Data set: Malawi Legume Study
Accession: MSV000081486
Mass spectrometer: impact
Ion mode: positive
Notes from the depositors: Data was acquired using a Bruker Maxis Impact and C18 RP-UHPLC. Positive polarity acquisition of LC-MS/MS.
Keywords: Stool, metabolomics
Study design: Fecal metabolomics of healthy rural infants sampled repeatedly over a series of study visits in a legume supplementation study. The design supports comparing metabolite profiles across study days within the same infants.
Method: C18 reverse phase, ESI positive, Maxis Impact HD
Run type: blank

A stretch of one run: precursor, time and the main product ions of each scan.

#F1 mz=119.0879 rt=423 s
119.091|100 91.051|30

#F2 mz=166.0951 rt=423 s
166.097|100 124.088|59 125.082|9 124.063|7 84.961|6 122.061|3 125.990|3 106.076|3 148.086|2 149.087|2

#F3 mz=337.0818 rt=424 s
181.085|100 265.871|69 335.177|69 207.216|66 91.054|63 177.009|59 257.006|59

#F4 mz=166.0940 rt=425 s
166.098|100 124.086|76 125.088|14 81.039|10 148.083|6 107.088|5 107.061|4 147.093|3 105.034|3 84.960|3 138.077|3

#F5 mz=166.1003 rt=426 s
166.097|100 124.085|91 125.079|16 85.037|13 148.087|12 143.997|9 81.043|8 147.089|6 149.093|6 138.053|5 84.962|4 123.875|4

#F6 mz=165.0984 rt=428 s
124.086|100 125.070|33 123.089|7 107.061|6 149.092|5 137.084|4

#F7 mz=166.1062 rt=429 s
124.087|100 148.088|13 123.094|9 125.069|9 124.043|6 149.025|6 85.036|5 102.968|5 107.058|5 162.007|5

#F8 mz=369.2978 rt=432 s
369.296|100 367.203|12 287.101|9 158.963|8 301.061|8 339.113|8 333.174|8 159.120|7 190.020|7 118.979|7 181.079|6 286.752|6 311.180|6 136.009|5 279.127|5 168.035|5 324.317|5 353.180|5 223.148|5 177.083|4

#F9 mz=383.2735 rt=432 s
381.133|100 381.326|82 220.937|57 367.270|57 262.050|55 88.046|45 267.149|45 381.441|45 188.931|41 269.934|41 259.119|39

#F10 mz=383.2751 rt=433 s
383.278|100 381.193|13 222.982|12 358.127|10 227.131|9 281.304|9 230.137|9 277.078|8 347.254|8 191.015|8 209.130|7 212.010|7 381.042|7 381.324|7 318.889|7 348.240|7 140.996|6 153.134|5 179.102|5 381.099|5 311.952|5

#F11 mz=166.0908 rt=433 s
124.088|100 125.079|10 107.060|9 149.077|6 125.168|6 123.961|5 108.010|5 125.980|4 148.082|3

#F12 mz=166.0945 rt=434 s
166.097|100 124.086|69 149.064|5 149.023|4 150.070|4 84.045|4 124.048|4 162.006|3 125.066|3
